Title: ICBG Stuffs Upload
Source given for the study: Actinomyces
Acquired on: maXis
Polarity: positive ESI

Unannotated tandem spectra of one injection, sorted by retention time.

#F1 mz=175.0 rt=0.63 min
over 30%: 175.0, 159.0, 157.0, 138.9, 120.9 | 10 to 30%: 155.5, 155.0, 154.7, 153.0, 151.8, 145.5, 137.6, 136.9, 134.0, 133.4, 116.9, 115.5, 107.5, 107.0, 107.0, 99.5, 88.2, 68.7, 58.3, 57.6, 51.5, 48.5, 45.4

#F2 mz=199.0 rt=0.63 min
over 30%: 177.0, 175.0, 173.0, 158.0, 157.0, 141.0, 125.0, 122.9, 121.3, 121.0, 116.9, 105.6, 75.1 | 10 to 30%: 195.0, 191.9, 175.1, 173.0, 171.0, 159.0, 148.9, 143.8, 140.1, 139.0, 134.9, 97.8, 92.5, 65.2, 47.1

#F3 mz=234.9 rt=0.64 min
over 30%: 235.0, 219.0, 216.9, 203.9, 200.9, 198.9, 191.9, 168.9, 167.0, 139.0, 134.0, 125.0, 103.3 | 10 to 30%: 218.9, 199.3, 188.8, 186.9, 180.9, 178.9, 177.9, 170.9, 160.9, 157.0, 154.0, 140.9, 98.1, 92.1, 57.6

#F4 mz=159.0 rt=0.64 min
over 30%: 143.0, 135.5, 134.9, 134.0, 125.0, 116.9, 116.5, 98.0 | 10 to 30%: 157.0, 144.5, 144.0, 140.9, 135.9, 135.8, 134.1, 125.5, 117.0, 116.0, 111.0, 108.0, 107.0, 105.3, 101.9, 97.8, 90.0, 89.0, 89.0, 84.4

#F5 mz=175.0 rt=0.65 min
over 30%: 175.0, 157.0, 138.9, 135.0, 102.9 | 10 to 30%: 174.9, 171.0, 164.0, 159.0, 158.8, 158.0, 141.0, 140.0, 127.5, 121.0, 121.0, 120.9, 120.9, 118.9, 116.9, 112.9, 112.4, 104.0, 103.2, 76.9, 72.8, 71.5, 49.8

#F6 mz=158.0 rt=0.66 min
over 30%: 134.0, 125.0, 116.9 | 10 to 30%: 155.0, 153.9, 153.0, 143.5, 143.0, 138.9, 138.9, 135.5, 134.5, 131.7, 129.9, 126.0, 121.0, 117.0, 116.0, 107.5, 107.0, 107.0, 103.9, 99.0, 98.0, 98.0, 90.0, 89.0, 59.3

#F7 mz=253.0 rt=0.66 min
over 30%: 234.9, 216.9, 199.9, 198.9, 180.9 | 10 to 30%: 244.8, 240.9, 239.9, 235.9, 230.9, 209.0, 191.9, 191.0, 186.9, 185.9, 178.9, 174.0, 165.9, 165.4, 164.9, 160.9, 155.9, 140.9, 115.5, 106.0, 71.5, 54.1, 49.1

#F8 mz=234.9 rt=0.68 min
over 30%: 234.9, 230.9, 217.9, 216.9, 215.0, 200.9, 198.9, 195.9, 186.9, 180.3, 169.0, 159.5 | 10 to 30%: 219.1, 206.9, 200.1, 191.9, 180.9, 175.0, 161.0, 152.0, 140.4, 139.0, 136.0, 134.0, 117.9, 114.3, 89.7, 62.3

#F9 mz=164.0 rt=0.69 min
over 30%: 164.0, 157.0, 136.9, 134.0, 133.9, 132.2, 125.0, 117.0, 116.0, 108.0, 107.0, 98.0, 89.0 | 10 to 30%: 155.0, 146.0, 135.0, 134.9, 132.9, 126.0, 97.3, 89.2 | up to 10%: 125.5, 116.0

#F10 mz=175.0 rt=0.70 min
over 30%: 175.0, 164.0, 157.0, 153.0, 139.0, 121.0 | 10 to 30%: 175.0, 173.0, 159.0, 156.0, 141.0, 140.0, 139.0, 137.0, 134.9, 134.0, 125.5, 125.0, 123.0, 116.9, 111.3, 107.0, 98.0, 89.5, 89.0, 85.2, 54.3, 52.5

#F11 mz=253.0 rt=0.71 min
over 30%: 253.0, 235.0, 218.9, 216.9, 200.9, 198.9 | 10 to 30%: 235.9, 233.0, 230.9, 201.0, 199.9, 196.9, 190.9, 185.9, 181.9, 180.9, 180.0, 177.9, 175.0, 173.2, 171.0, 168.9, 158.8, 157.0, 151.9, 123.7, 100.6, 81.0

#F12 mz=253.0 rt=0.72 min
over 30%: 235.0, 216.9, 198.9 | 10 to 30%: 252.9, 243.9, 238.9, 235.9, 211.5, 209.4, 208.9, 208.4, 203.9, 202.0, 195.0, 194.9, 193.9, 187.0, 180.9, 177.9, 167.9, 164.0, 146.9, 145.1, 139.7, 139.0, 134.0, 48.8, 47.1

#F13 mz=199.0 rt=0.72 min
over 30%: 177.0, 176.0, 176.0, 175.0, 171.0, 157.0, 142.9, 141.0, 139.0, 134.9, 127.5, 122.1, 121.0, 114.0 | 10 to 30%: 178.0, 161.0, 160.0, 159.0, 158.0, 144.9, 140.0, 138.0, 132.9, 123.0, 116.9, 116.1, 86.6, 68.6

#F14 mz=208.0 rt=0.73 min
over 30%: 193.9, 192.4, 182.9, 178.9, 168.9, 166.0, 159.0, 141.0, 139.0, 134.5, 132.1, 123.0, 116.9, 111.0, 96.9, 95.1, 88.5 | 10 to 30%: 204.9, 159.0, 149.0, 134.5, 120.7, 99.2, 65.3

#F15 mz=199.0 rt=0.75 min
over 30%: 177.0, 175.0, 164.9, 159.0, 157.0, 141.0, 139.0, 134.9, 121.0, 66.1 | 10 to 30%: 178.0, 176.0, 169.0, 165.1, 161.3, 154.0, 152.9, 148.9, 143.0, 140.0, 133.1, 116.0, 111.4, 105.2, 103.3, 84.4, 74.3, 50.4

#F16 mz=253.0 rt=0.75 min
over 30%: 252.9, 234.9, 216.9, 208.9, 198.9 | 10 to 30%: 248.9, 243.1, 236.9, 236.0, 234.8, 218.9, 201.5, 200.9, 199.9, 194.4, 189.4, 186.4, 183.9, 165.1, 162.1, 160.9, 158.9, 158.1, 156.9, 134.9, 132.9, 118.0, 100.9

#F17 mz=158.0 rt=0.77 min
over 30%: 144.0, 143.0, 134.5, 134.0, 125.0, 120.9, 116.9, 116.0, 107.0, 98.0, 93.4 | 10 to 30%: 141.8, 130.6, 118.9, 116.5, 113.9, 107.9, 99.8, 89.0, 63.1, 51.1 | up to 10%: 153.0, 136.6

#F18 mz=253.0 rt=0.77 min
over 30%: 236.0, 234.9, 216.9, 198.9 | 10 to 30%: 243.3, 240.4, 236.9, 236.0, 228.9, 217.9, 212.9, 209.9, 208.9, 205.9, 202.9, 195.9, 195.1, 191.9, 183.9, 181.9, 181.0, 180.9, 174.0, 173.9, 167.9, 165.0, 162.9, 111.1

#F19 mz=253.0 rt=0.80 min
over 30%: 235.0, 216.9, 198.9 | 10 to 30%: 250.9, 236.9, 236.0, 235.1, 233.9, 231.4, 229.9, 218.9, 217.9, 217.0, 208.9, 199.9, 195.4, 179.9, 176.0, 171.2, 168.9, 160.9, 158.2, 155.9, 154.4, 136.9, 86.5, 71.1, 64.8

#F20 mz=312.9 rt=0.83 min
over 30%: 306.8, 294.9, 278.4, 276.9, 269.9, 258.9, 245.9, 237.9, 236.8, 230.9, 227.9 | 10 to 30%: 295.9, 290.9, 278.9, 277.9, 268.9, 261.9, 249.1, 243.9, 238.9, 237.9, 215.9, 204.9, 188.5, 174.9, 142.9, 104.0, 87.5

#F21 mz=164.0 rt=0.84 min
over 30%: 152.9, 144.0, 143.0, 134.9, 134.5, 126.0, 125.0, 116.0, 107.0, 98.0 | 10 to 30%: 158.0, 157.0, 139.0, 137.4, 135.0, 134.0, 122.9, 120.9, 120.0, 116.9, 116.9, 99.0, 91.1, 58.1 | up to 10%: 146.0, 135.7, 135.2

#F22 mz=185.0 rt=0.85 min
over 30%: 136.9, 134.0, 125.0, 116.0, 107.0, 89.0 | 10 to 30%: 167.8, 165.3, 157.0, 157.0, 155.0, 155.0, 148.5, 145.5, 143.0, 141.0, 135.0, 134.5, 127.9, 126.0, 121.9, 107.5, 105.0, 101.0, 100.9, 98.9, 98.0, 98.0

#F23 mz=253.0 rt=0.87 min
over 30%: 234.9, 216.9, 198.9 | 10 to 30%: 253.0, 236.9, 235.9, 230.9, 218.9, 212.9, 208.9, 207.0, 201.5, 200.9, 194.9, 193.0, 192.2, 190.4, 189.0, 183.9, 181.9, 180.9, 170.4, 151.3, 123.6, 90.9, 89.6, 74.3, 50.3

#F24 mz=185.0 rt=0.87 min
over 30%: 155.5, 155.0, 139.5, 134.0, 125.5, 125.0, 116.0, 107.0, 98.0, 98.0 | 10 to 30%: 175.0, 173.0, 164.5, 157.0, 149.0, 143.5, 143.0, 139.0, 134.5, 120.9, 117.0, 112.0, 107.5, 98.5, 93.1, 89.0, 67.9, 52.9

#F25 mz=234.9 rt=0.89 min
over 30%: 234.9, 216.9, 208.9, 198.9, 160.9 | 10 to 30%: 231.4, 218.9, 209.9, 205.9, 201.9, 200.9, 191.9, 187.9, 182.9, 181.9, 168.9, 166.9, 157.0, 146.9, 141.0, 139.0, 132.3, 129.5, 128.9, 127.9, 119.9, 116.9, 111.8

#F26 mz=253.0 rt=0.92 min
over 30%: 235.0, 216.9, 198.9 | 10 to 30%: 253.0, 243.9, 236.9, 232.6, 231.9, 221.9, 218.4, 217.9, 217.0, 210.9, 208.9, 207.9, 203.4, 200.9, 198.6, 185.9, 184.9, 182.0, 180.9, 180.9, 168.9, 165.9, 149.9, 116.9, 95.2

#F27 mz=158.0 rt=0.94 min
over 30%: 143.0, 135.0, 134.5, 134.1, 134.0, 125.0, 118.9, 116.0, 98.5, 98.0, 89.0, 81.4 | 10 to 30%: 155.0, 144.7, 140.0, 139.0, 134.9, 134.9, 120.9, 120.7, 119.0, 117.9, 116.9, 116.5, 108.4, 108.3, 107.0 | up to 10%: 144.5

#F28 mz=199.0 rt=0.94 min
over 30%: 177.0, 175.0, 170.1, 159.0, 157.0, 139.0, 139.0 | 10 to 30%: 182.0, 180.0, 176.0, 175.0, 173.9, 160.9, 158.0, 141.0, 139.9, 134.9, 134.4, 123.0, 120.9, 98.7, 89.4, 84.7, 84.6, 75.4, 66.2, 64.0, 50.9

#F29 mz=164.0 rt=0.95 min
over 30%: 134.0, 125.0, 116.9, 116.0, 98.0 | 10 to 30%: 152.9, 146.0, 142.3, 134.9, 120.9, 116.5, 107.0, 89.0, 72.8 | up to 10%: 141.2

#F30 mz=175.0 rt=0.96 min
over 30%: 175.0, 169.0, 157.0, 153.5, 143.0, 139.0, 134.0, 122.0, 120.9, 58.9 | 10 to 30%: 159.0, 158.0, 147.0, 141.0, 139.9, 134.9, 126.0, 125.0, 122.4, 121.9, 116.9, 110.2, 107.0, 98.0, 62.9, 55.2, 52.5, 49.1

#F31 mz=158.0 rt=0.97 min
over 30%: 143.0, 134.9, 125.0, 98.0 | 10 to 30%: 156.0, 154.9, 152.9, 143.5, 141.0, 139.0, 138.0, 134.5, 134.0, 129.0, 126.0, 125.5, 117.5, 116.0, 111.0, 109.6, 108.5, 107.0, 107.0, 98.5, 90.8, 89.9, 89.0 | up to 10%: 135.0

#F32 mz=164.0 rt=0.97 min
over 30%: 164.0, 146.0, 143.5, 143.0, 134.9, 134.0, 132.0, 125.0, 116.0, 107.0, 103.0, 98.0 | 10 to 30%: 157.0, 152.9, 150.9, 148.9, 122.9, 116.9, 103.5, 98.6, 95.1

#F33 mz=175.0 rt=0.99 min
over 30%: 175.0, 157.0, 139.0, 135.0, 134.0, 123.0, 102.4, 52.3 | 10 to 30%: 173.0, 172.0, 158.0, 153.0, 146.9, 139.9, 135.9, 135.0, 125.0, 121.0, 116.0, 107.0, 102.9, 102.4, 101.0, 96.4, 76.9, 74.0, 50.7, 49.0

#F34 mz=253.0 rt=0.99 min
over 30%: 234.9, 216.9, 198.9 | 10 to 30%: 253.0, 239.9, 236.9, 230.9, 218.9, 217.9, 208.9, 208.2, 199.9, 193.0, 184.0, 174.6, 169.9, 168.9, 162.9, 160.9, 157.9, 144.5, 139.0, 128.7, 121.0, 119.0, 109.6, 74.2, 51.2

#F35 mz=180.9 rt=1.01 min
over 30%: 171.0, 168.9, 157.0, 153.0, 144.0, 134.9, 123.0, 121.9, 116.9, 98.9, 98.0 | 10 to 30%: 117.1

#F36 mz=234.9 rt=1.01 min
over 30%: 234.9, 223.6, 218.9, 217.9, 216.9, 214.0, 213.8, 212.9, 208.9, 200.9, 198.9, 196.9, 194.9, 183.9, 180.9, 179.7, 176.9, 168.9, 165.9, 165.3, 157.0, 153.7, 139.0, 131.0, 125.7, 120.9, 87.4, 83.5

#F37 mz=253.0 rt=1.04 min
over 30%: 234.9, 216.9, 198.9, 180.9 | 10 to 30%: 253.0, 242.9, 240.4, 236.9, 235.9, 221.9, 216.9, 203.9, 200.9, 199.9, 180.9, 177.9, 169.5, 163.1, 156.5, 132.3, 105.0, 99.3, 96.9, 75.3, 71.7, 65.6, 65.2, 62.0

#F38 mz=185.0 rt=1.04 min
over 30%: 153.0, 143.0, 134.5, 134.0, 116.0, 107.0, 99.0, 89.0 | 10 to 30%: 173.0, 172.9, 146.0, 139.0, 138.4, 135.0, 127.7, 126.0, 125.5, 125.0, 124.9, 121.0, 116.9, 116.5, 115.0, 111.3, 105.0, 101.0, 90.4, 76.7

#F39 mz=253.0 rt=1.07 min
over 30%: 236.9, 234.9, 217.9, 216.9, 200.9, 198.9 | 10 to 30%: 253.0, 236.0, 232.4, 222.4, 212.9, 208.9, 202.9, 200.9, 195.9, 168.9, 168.7, 167.9, 165.9, 160.9, 157.0, 150.9, 144.5, 134.9, 132.9, 116.8, 91.4, 74.9

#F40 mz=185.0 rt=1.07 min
over 30%: 159.0, 144.0, 143.0, 134.5, 134.0, 125.0, 119.9, 107.5, 107.0, 98.0, 89.0, 56.3, 46.3 | 10 to 30%: 176.0, 169.0, 165.1, 153.0, 139.0, 129.7, 127.0, 125.5, 117.0, 116.9, 116.5, 116.0, 114.0, 105.0, 85.0

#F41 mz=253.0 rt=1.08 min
over 30%: 235.0, 216.9, 198.9 | 10 to 30%: 253.0, 252.9, 248.9, 237.0, 236.9, 236.0, 235.9, 233.7, 218.9, 213.9, 208.9, 199.0, 196.9, 182.9, 180.9, 180.0, 179.9, 168.9, 135.6, 105.5, 102.0, 101.9, 96.7, 88.5, 66.3

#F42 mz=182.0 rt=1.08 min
over 30%: 176.0, 175.0, 155.0, 146.0, 143.0, 134.0, 125.0, 116.9, 116.0, 114.0, 111.0, 104.9, 97.4, 89.0, 59.2 | 10 to 30%: 169.0, 164.0, 157.0, 156.2, 139.0, 136.9, 125.1, 125.0, 120.9, 107.0, 61.4

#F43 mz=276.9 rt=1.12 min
over 30%: 234.9, 222.1, 212.9, 200.9, 198.9, 183.9, 181.0, 180.9, 163.9, 152.9, 116.9 | 10 to 30%: 258.0, 253.9, 253.0, 236.9, 217.9, 210.9, 203.0, 200.9, 183.0, 149.0, 144.9, 134.9, 123.0, 114.9, 104.0, 100.9, 52.6

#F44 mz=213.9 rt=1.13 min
over 30%: 173.0, 144.0, 137.0, 134.0, 125.5, 125.0, 121.0, 116.0, 107.0, 98.0 | 10 to 30%: 202.4, 196.9, 193.9, 180.9, 176.5, 164.0, 157.0, 157.0, 143.0, 139.0, 135.9, 135.0, 123.0, 108.0, 108.0, 107.5, 90.9, 62.6

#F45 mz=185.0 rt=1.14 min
over 30%: 145.5, 144.0, 143.5, 143.0, 134.5, 134.0, 125.0, 116.0, 107.0, 103.0, 98.4, 98.0, 89.0, 48.7 | 10 to 30%: 153.0, 148.8, 139.0, 138.9, 135.0, 134.9, 128.3, 121.0, 116.5, 116.0, 105.0, 99.5, 90.0, 67.6

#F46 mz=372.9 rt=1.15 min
over 30%: 354.9, 346.9, 336.9, 329.9, 329.9, 305.9, 272.9, 260.9, 243.3, 211.0 | 10 to 30%: 373.2, 370.6, 355.9, 355.0, 333.8, 319.9, 318.9, 313.1, 266.8, 266.8, 253.9, 252.9, 230.9, 216.5, 213.9, 194.9, 119.1, 52.4

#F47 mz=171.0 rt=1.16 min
over 30%: 153.0, 145.9, 145.0, 144.0, 135.9, 135.0, 134.9, 134.5, 134.0, 130.0, 125.5, 125.0, 116.9, 108.4, 101.0, 89.0, 87.5, 66.4 | 10 to 30%: 155.0, 154.9, 84.7, 68.4 | up to 10%: 63.0

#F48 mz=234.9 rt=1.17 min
over 30%: 235.0, 216.9, 198.9, 180.9 | 10 to 30%: 230.9, 223.9, 222.9, 218.9, 208.9, 205.9, 204.9, 200.9, 191.9, 188.4, 185.0, 178.9, 171.9, 167.9, 159.0, 150.9, 148.2, 146.9, 143.3, 132.9, 117.9, 98.3, 87.8, 81.2

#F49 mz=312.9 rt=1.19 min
over 30%: 294.9, 276.9, 258.9, 253.4 | 10 to 30%: 297.9, 293.2, 291.9, 288.9, 277.9, 272.9, 268.4, 263.9, 259.9, 249.9, 242.9, 236.9, 233.4, 232.9, 227.9, 218.9, 218.4, 216.7, 204.0, 180.9, 176.9, 133.7, 67.8, 49.0

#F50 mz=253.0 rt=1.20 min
over 30%: 253.0, 236.9, 235.0, 218.9, 216.9, 198.9, 180.9 | 10 to 30%: 240.9, 236.0, 231.8, 227.7, 225.4, 218.9, 200.9, 200.9, 199.4, 185.9, 179.4, 178.9, 175.0, 173.9, 167.9, 158.9, 125.5, 123.0, 121.0, 107.9, 65.9

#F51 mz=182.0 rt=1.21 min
over 30%: 173.0, 157.0, 155.0, 143.0, 134.0, 125.0, 121.0, 107.0, 93.9, 89.0, 89.0 | 10 to 30%: 175.0, 167.0, 159.0, 153.0, 138.9, 136.9, 135.0, 134.5, 125.5, 121.9, 121.0, 120.5, 118.9, 116.9, 116.0, 114.0, 48.8
